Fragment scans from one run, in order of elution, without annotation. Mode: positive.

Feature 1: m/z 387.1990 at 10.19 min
m/z=80.9466 | I=4
m/z=82.9445 | I=3
m/z=216.9194 | I=4
m/z=252.2057 | I=4
m/z=257.0713 | I=2
m/z=265.0789 | I=3
m/z=295.0886 | I=4
m/z=297.1895 | I=3
m/z=341.1917 | I=14
m/z=342.2046 | I=4
m/z=372.2531 | I=3
m/z=385.2548 | I=15
m/z=385.2958 | I=8
m/z=387.1964 | I=100

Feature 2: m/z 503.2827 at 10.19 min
m/z=90.9153 | I=6
m/z=184.8976 | I=5
m/z=185.8789 | I=4
m/z=251.9026 | I=3
m/z=252.8754 | I=4
m/z=252.9664 | I=3
m/z=257.7326 | I=3
m/z=280.2824 | I=3
m/z=342.8041 | I=3
m/z=399.2394 | I=4
m/z=437.1960 | I=3
m/z=437.2372 | I=3
m/z=445.2492 | I=3
m/z=457.2750 | I=9
m/z=458.2811 | I=7
m/z=459.3622 | I=4
m/z=465.9969 | I=5
m/z=488.4120 | I=3
m/z=500.4643 | I=6
m/z=500.5118 | I=3
m/z=501.3639 | I=7
m/z=503.2835 | I=100

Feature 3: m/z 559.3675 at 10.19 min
m/z=87.0478 | I=37
m/z=111.1160 | I=29
m/z=128.9516 | I=24
m/z=133.0645 | I=29
m/z=166.0928 | I=28
m/z=203.1331 | I=38
m/z=285.8072 | I=24
m/z=287.7179 | I=29
m/z=344.2119 | I=34
m/z=393.2104 | I=27
m/z=411.2702 | I=42
m/z=438.1406 | I=31
m/z=489.9020 | I=27
m/z=499.8059 | I=27
m/z=500.3436 | I=31
m/z=503.1742 | I=28
m/z=513.3829 | I=34
m/z=515.3215 | I=100
m/z=516.3177 | I=31
m/z=556.3716 | I=39
m/z=557.3671 | I=52
m/z=557.4567 | I=37

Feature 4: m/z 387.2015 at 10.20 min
m/z=99.0380 | I=4
m/z=138.9878 | I=5
m/z=148.9321 | I=6
m/z=178.0483 | I=5
m/z=192.1495 | I=7
m/z=216.9254 | I=6
m/z=218.9216 | I=4
m/z=252.8815 | I=5
m/z=255.0480 | I=4
m/z=263.8051 | I=7
m/z=283.1171 | I=6
m/z=284.1606 | I=3
m/z=284.8092 | I=5
m/z=341.1967 | I=15
m/z=342.2044 | I=10
m/z=378.9509 | I=7
m/z=385.2541 | I=40
m/z=385.2929 | I=26
m/z=387.1982 | I=100

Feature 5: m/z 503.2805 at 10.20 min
m/z=90.9766 | I=7
m/z=164.0062 | I=4
m/z=168.0765 | I=8
m/z=334.2154 | I=7
m/z=339.2067 | I=5
m/z=343.2034 | I=6
m/z=418.9417 | I=5
m/z=418.9954 | I=11
m/z=435.9881 | I=5
m/z=437.1898 | I=8
m/z=438.1953 | I=10
m/z=443.3427 | I=4
m/z=457.2780 | I=21
m/z=458.2958 | I=8
m/z=459.0466 | I=5
m/z=473.1765 | I=4
m/z=477.8216 | I=5
m/z=489.5108 | I=5
m/z=500.3889 | I=6
m/z=501.3295 | I=15
m/z=501.3674 | I=16
m/z=503.2812 | I=100

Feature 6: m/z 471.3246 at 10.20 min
m/z=107.0848 | I=3
m/z=142.9274 | I=6
m/z=147.1166 | I=5
m/z=283.1721 | I=4
m/z=329.1290 | I=4
m/z=384.6752 | I=4
m/z=422.9059 | I=4
m/z=424.3373 | I=3
m/z=427.2803 | I=4
m/z=468.5611 | I=3
m/z=469.1569 | I=4
m/z=469.2185 | I=5
m/z=469.3783 | I=3
m/z=471.3273 | I=100

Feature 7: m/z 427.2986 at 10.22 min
m/z=90.9771 | I=4
m/z=117.0690 | I=5
m/z=121.9630 | I=4
m/z=165.0874 | I=7
m/z=205.1072 | I=3
m/z=291.9912 | I=4
m/z=308.3694 | I=3
m/z=361.0557 | I=6
m/z=408.3859 | I=4
m/z=409.3126 | I=4
m/z=425.1461 | I=4
m/z=425.1895 | I=6
m/z=425.3632 | I=3
m/z=427.3041 | I=100

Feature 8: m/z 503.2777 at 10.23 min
m/z=104.9894 | I=3
m/z=249.0739 | I=4
m/z=249.1373 | I=5
m/z=292.2196 | I=3
m/z=369.2200 | I=3
m/z=399.2327 | I=4
m/z=415.2908 | I=3
m/z=437.1820 | I=6
m/z=444.9675 | I=4
m/z=457.2556 | I=3
m/z=464.9514 | I=5
m/z=484.2462 | I=4
m/z=500.2679 | I=4
m/z=500.3638 | I=4
m/z=500.9853 | I=7
m/z=501.2278 | I=3
m/z=501.3050 | I=3
m/z=501.3672 | I=9
m/z=503.2819 | I=100

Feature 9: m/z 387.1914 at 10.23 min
m/z=82.9422 | I=19
m/z=148.9848 | I=18
m/z=175.0324 | I=24
m/z=191.1267 | I=18
m/z=197.1546 | I=18
m/z=200.0634 | I=19
m/z=251.0994 | I=16
m/z=274.9525 | I=15
m/z=283.1534 | I=14
m/z=317.1990 | I=12
m/z=341.1927 | I=98
m/z=343.2051 | I=17
m/z=344.1101 | I=18
m/z=385.2564 | I=100
m/z=385.2878 | I=60

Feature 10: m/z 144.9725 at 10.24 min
m/z=121.9651 | I=100
m/z=123.9633 | I=3
m/z=131.9608 | I=52

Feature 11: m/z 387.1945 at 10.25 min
m/z=162.9922 | I=2
m/z=166.0887 | I=3
m/z=184.8913 | I=3
m/z=217.0446 | I=3
m/z=226.9982 | I=4
m/z=246.2376 | I=6
m/z=253.1416 | I=3
m/z=255.8604 | I=3
m/z=280.8678 | I=4
m/z=285.1645 | I=3
m/z=314.9557 | I=3
m/z=340.3488 | I=3
m/z=341.1950 | I=12
m/z=365.9706 | I=3
m/z=372.2338 | I=5
m/z=372.9807 | I=2
m/z=381.2284 | I=2
m/z=385.2548 | I=43
m/z=385.2889 | I=27
m/z=387.1983 | I=100

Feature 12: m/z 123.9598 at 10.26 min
m/z=82.0508 | I=2
m/z=82.9351 | I=2
m/z=83.0584 | I=4
m/z=123.9637 | I=100

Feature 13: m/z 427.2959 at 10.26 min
m/z=97.1009 | I=50
m/z=136.1165 | I=42
m/z=147.0021 | I=42
m/z=162.9952 | I=35
m/z=165.0916 | I=65
m/z=190.8985 | I=100
m/z=248.2333 | I=65
m/z=299.9302 | I=37
m/z=300.9666 | I=33
m/z=315.3029 | I=40
m/z=364.2621 | I=65
m/z=381.2968 | I=33
m/z=408.3747 | I=44
m/z=418.3926 | I=52

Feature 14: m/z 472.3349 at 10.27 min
m/z=83.0828 | I=68
m/z=120.9679 | I=71
m/z=175.1318 | I=55
m/z=184.9876 | I=87
m/z=207.1446 | I=66
m/z=236.1604 | I=55
m/z=242.2830 | I=45
m/z=267.2832 | I=55
m/z=269.1519 | I=71
m/z=311.8824 | I=47
m/z=340.7949 | I=53
m/z=378.4211 | I=92
m/z=408.4653 | I=100
m/z=410.9581 | I=58
m/z=414.9770 | I=58
m/z=441.3057 | I=42
m/z=468.5553 | I=47
m/z=469.2952 | I=47
m/z=469.5504 | I=74
m/z=470.4167 | I=47

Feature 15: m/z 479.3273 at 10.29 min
m/z=87.0422 | I=39
m/z=98.9828 | I=100
m/z=111.0084 | I=27
m/z=141.0513 | I=50
m/z=175.0325 | I=44
m/z=175.9533 | I=36
m/z=184.8867 | I=33
m/z=195.1157 | I=33
m/z=228.2280 | I=33
m/z=272.9780 | I=77
m/z=286.9936 | I=40
m/z=305.1328 | I=36
m/z=311.1334 | I=81
m/z=312.1350 | I=34
m/z=313.1187 | I=30
m/z=337.2211 | I=29
m/z=351.2148 | I=50
m/z=394.9763 | I=40
m/z=408.9437 | I=30
m/z=419.2520 | I=39
m/z=436.9794 | I=40
m/z=466.3956 | I=24

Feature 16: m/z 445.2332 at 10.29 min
m/z=90.9768 | I=5
m/z=261.0707 | I=3
m/z=277.0770 | I=4
m/z=319.0584 | I=3
m/z=341.1967 | I=3
m/z=376.9683 | I=3
m/z=387.2563 | I=3
m/z=396.9275 | I=3
m/z=399.2322 | I=5
m/z=405.0456 | I=3
m/z=425.2575 | I=3
m/z=438.7463 | I=4
m/z=443.2540 | I=3
m/z=443.3020 | I=28
m/z=445.2390 | I=100

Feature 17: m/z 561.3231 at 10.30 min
m/z=184.9816 | I=4
m/z=195.9903 | I=4
m/z=214.1356 | I=4
m/z=235.0351 | I=4
m/z=310.3104 | I=4
m/z=411.3264 | I=4
m/z=423.1934 | I=6
m/z=427.2773 | I=4
m/z=469.3223 | I=4
m/z=472.7640 | I=5
m/z=515.3106 | I=8
m/z=516.6193 | I=4
m/z=517.3163 | I=4
m/z=518.1232 | I=4
m/z=519.2593 | I=8
m/z=520.2671 | I=4
m/z=520.9848 | I=4
m/z=558.4619 | I=4
m/z=559.3057 | I=4
m/z=559.3804 | I=100
m/z=559.5204 | I=42
m/z=561.3250 | I=69

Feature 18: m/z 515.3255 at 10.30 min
m/z=89.0553 | I=42
m/z=226.9215 | I=34
m/z=246.9778 | I=30
m/z=256.2591 | I=36
m/z=261.1692 | I=38
m/z=289.1617 | I=36
m/z=321.1961 | I=41
m/z=344.9981 | I=33
m/z=369.2262 | I=30
m/z=383.1580 | I=38
m/z=428.2590 | I=52
m/z=446.9589 | I=33
m/z=450.9588 | I=31
m/z=468.3300 | I=28
m/z=469.3165 | I=52
m/z=475.0024 | I=75
m/z=477.0077 | I=30
m/z=481.3288 | I=36
m/z=512.4836 | I=39
m/z=513.2840 | I=38
m/z=513.3507 | I=31
m/z=513.3968 | I=100

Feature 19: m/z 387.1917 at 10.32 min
m/z=89.0583 | I=7
m/z=99.0726 | I=7
m/z=183.0815 | I=11
m/z=204.9862 | I=10
m/z=218.9169 | I=11
m/z=283.1466 | I=9
m/z=284.1544 | I=9
m/z=304.9912 | I=11
m/z=318.9570 | I=7
m/z=322.1480 | I=8
m/z=330.2668 | I=8
m/z=341.1943 | I=79
m/z=342.2049 | I=9
m/z=344.2111 | I=10
m/z=385.2079 | I=12
m/z=385.2528 | I=100

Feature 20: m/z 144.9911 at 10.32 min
m/z=121.9651 | I=100
m/z=131.9604 | I=54

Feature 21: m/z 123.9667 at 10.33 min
m/z=117.8934 | I=100

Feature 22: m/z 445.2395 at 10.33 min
m/z=174.9329 | I=4
m/z=175.0222 | I=3
m/z=182.9818 | I=4
m/z=191.1423 | I=5
m/z=238.9308 | I=4
m/z=241.1006 | I=3
m/z=307.2260 | I=3
m/z=341.1831 | I=3
m/z=367.0902 | I=3
m/z=371.2314 | I=5
m/z=383.1682 | I=4
m/z=385.9465 | I=7
m/z=394.9903 | I=8
m/z=399.2294 | I=8
m/z=400.2451 | I=3
m/z=443.0223 | I=3
m/z=443.2084 | I=3
m/z=443.2958 | I=21
m/z=445.2383 | I=100

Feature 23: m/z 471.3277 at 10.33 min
m/z=157.1965 | I=5
m/z=188.8860 | I=6
m/z=211.0562 | I=4
m/z=218.9306 | I=4
m/z=243.1203 | I=4
m/z=338.0006 | I=4
m/z=400.9883 | I=4
m/z=401.7446 | I=4
m/z=403.2432 | I=4
m/z=405.0411 | I=4
m/z=419.2283 | I=4
m/z=423.1927 | I=4
m/z=468.4215 | I=4
m/z=468.5441 | I=9
m/z=469.2333 | I=4
m/z=469.3827 | I=4
m/z=471.3294 | I=100

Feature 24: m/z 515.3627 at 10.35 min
m/z=84.0396 | I=76
m/z=191.1415 | I=84
m/z=203.1785 | I=55
m/z=204.9893 | I=63
m/z=246.0743 | I=58
m/z=274.2664 | I=71
m/z=278.1980 | I=87
m/z=281.0484 | I=58
m/z=281.8146 | I=87
m/z=283.2552 | I=66
m/z=411.2663 | I=55
m/z=430.9543 | I=50
m/z=444.9206 | I=55
m/z=457.1566 | I=53
m/z=469.3159 | I=95
m/z=470.1411 | I=63
m/z=470.3130 | I=47
m/z=476.9793 | I=100
m/z=479.3383 | I=84
m/z=512.3854 | I=53
m/z=512.4990 | I=74
m/z=513.3218 | I=53

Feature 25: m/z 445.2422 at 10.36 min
m/z=90.9751 | I=4
m/z=119.1184 | I=3
m/z=165.0909 | I=4
m/z=233.1204 | I=7
m/z=284.1407 | I=6
m/z=295.1935 | I=5
m/z=296.8398 | I=5
m/z=341.2000 | I=3
m/z=377.0305 | I=4
m/z=384.2128 | I=4
m/z=397.2819 | I=4
m/z=399.1790 | I=3
m/z=399.2291 | I=26
m/z=400.2330 | I=13
m/z=401.2591 | I=6
m/z=415.2070 | I=3
m/z=418.9876 | I=4
m/z=443.3029 | I=18
m/z=443.3351 | I=31
m/z=445.2400 | I=100

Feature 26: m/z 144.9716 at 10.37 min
m/z=121.9650 | I=100
m/z=131.9605 | I=50

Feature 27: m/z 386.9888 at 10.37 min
m/z=100.1220 | I=13
m/z=215.1364 | I=12
m/z=282.2804 | I=11
m/z=317.1358 | I=9
m/z=318.9742 | I=15
m/z=319.2206 | I=14
m/z=321.2218 | I=10
m/z=341.1971 | I=67
m/z=342.1875 | I=24
m/z=371.2303 | I=16
m/z=385.2577 | I=100
m/z=385.2938 | I=9
m/z=385.3752 | I=15

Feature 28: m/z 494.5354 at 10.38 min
m/z=87.0407 | I=43
m/z=135.1224 | I=52
m/z=176.1483 | I=60
m/z=187.0356 | I=48
m/z=191.1812 | I=46
m/z=242.2848 | I=58
m/z=243.2904 | I=55
m/z=259.7918 | I=45
m/z=261.0581 | I=42
m/z=282.0530 | I=51
m/z=326.9288 | I=58
m/z=378.0646 | I=54
m/z=381.8047 | I=100
m/z=401.7964 | I=45
m/z=414.8687 | I=42
m/z=417.4496 | I=45
m/z=422.3400 | I=49
m/z=425.8953 | I=48
m/z=453.3022 | I=40
m/z=457.3415 | I=55
m/z=477.8439 | I=60
m/z=492.3445 | I=40

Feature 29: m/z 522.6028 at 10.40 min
m/z=89.0585 | I=2
m/z=149.0436 | I=3
m/z=241.9098 | I=3
m/z=262.7443 | I=3
m/z=286.9960 | I=2
m/z=289.9486 | I=4
m/z=339.2062 | I=3
m/z=346.9634 | I=2
m/z=396.9557 | I=2
m/z=405.2437 | I=3
m/z=422.9756 | I=3
m/z=441.7961 | I=3
m/z=453.8887 | I=3
m/z=466.9446 | I=3
m/z=479.3276 | I=12
m/z=480.3285 | I=6
m/z=480.9901 | I=3
m/z=492.9761 | I=2
m/z=520.3224 | I=3
m/z=520.5837 | I=9
m/z=520.6240 | I=4
m/z=522.5977 | I=100

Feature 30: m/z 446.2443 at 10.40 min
m/z=110.0331 | I=23
m/z=140.9687 | I=18
m/z=153.1363 | I=21
m/z=175.0004 | I=19
m/z=183.0634 | I=21
m/z=184.8882 | I=23
m/z=186.9614 | I=24
m/z=192.0842 | I=25
m/z=243.0201 | I=30
m/z=261.1125 | I=24
m/z=305.9400 | I=22
m/z=307.2690 | I=17
m/z=311.2949 | I=17
m/z=354.2437 | I=17
m/z=398.9508 | I=23
m/z=399.2347 | I=74
m/z=403.9917 | I=27
m/z=443.2938 | I=32
m/z=443.3340 | I=47
m/z=444.3088 | I=90
m/z=444.3687 | I=19
m/z=446.2506 | I=100

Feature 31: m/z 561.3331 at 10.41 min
m/z=170.1136 | I=7
m/z=208.9199 | I=6
m/z=250.2858 | I=10
m/z=297.0116 | I=6
m/z=299.3160 | I=11
m/z=300.1411 | I=5
m/z=328.9871 | I=7
m/z=360.3273 | I=6
m/z=376.9462 | I=5
m/z=388.2198 | I=9
m/z=447.3802 | I=7
m/z=454.7184 | I=8
m/z=469.3111 | I=7
m/z=515.3262 | I=20
m/z=519.2552 | I=14
m/z=521.0157 | I=7
m/z=540.9988 | I=6
m/z=558.1552 | I=8
m/z=558.9911 | I=6
m/z=559.1466 | I=6
m/z=559.3801 | I=100
m/z=559.5186 | I=86

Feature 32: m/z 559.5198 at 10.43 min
m/z=87.0422 | I=9
m/z=89.0576 | I=4
m/z=145.0812 | I=7
m/z=202.0171 | I=3
m/z=226.8694 | I=3
m/z=226.9463 | I=3
m/z=233.2193 | I=4
m/z=283.2651 | I=4
m/z=326.9795 | I=3
m/z=330.8514 | I=3
m/z=389.1232 | I=4
m/z=404.9703 | I=4
m/z=493.8271 | I=3
m/z=513.1973 | I=3
m/z=515.3260 | I=10
m/z=519.2604 | I=3
m/z=521.2680 | I=4
m/z=531.2713 | I=3
m/z=544.6418 | I=3
m/z=556.3566 | I=4
m/z=557.3837 | I=6
m/z=559.5211 | I=100

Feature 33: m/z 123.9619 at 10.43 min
m/z=96.8995 | I=4
m/z=123.9641 | I=100

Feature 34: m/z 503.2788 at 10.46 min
m/z=184.8846 | I=3
m/z=221.1334 | I=5
m/z=232.9789 | I=3
m/z=254.8727 | I=2
m/z=265.9327 | I=3
m/z=268.1310 | I=3
m/z=268.7799 | I=3
m/z=271.0826 | I=2
m/z=301.1807 | I=3
m/z=343.1780 | I=3
m/z=370.2324 | I=3
m/z=411.2693 | I=3
m/z=437.1969 | I=4
m/z=438.1906 | I=4
m/z=443.3273 | I=3
m/z=457.2805 | I=14
m/z=483.0582 | I=4
m/z=500.2424 | I=7
m/z=501.2304 | I=6
m/z=501.3331 | I=12
m/z=501.3754 | I=8
m/z=503.2829 | I=100

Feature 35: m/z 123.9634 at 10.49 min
m/z=92.9341 | I=3
m/z=100.9476 | I=2
m/z=105.9507 | I=5
m/z=123.9621 | I=100

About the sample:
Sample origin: Homo sapiens
Instrument: maXis
Study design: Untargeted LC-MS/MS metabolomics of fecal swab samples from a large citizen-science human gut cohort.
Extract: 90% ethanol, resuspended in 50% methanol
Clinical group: unhealthy (not otherwise specified)
Material: feces
Title: AmericanGut3K dataset
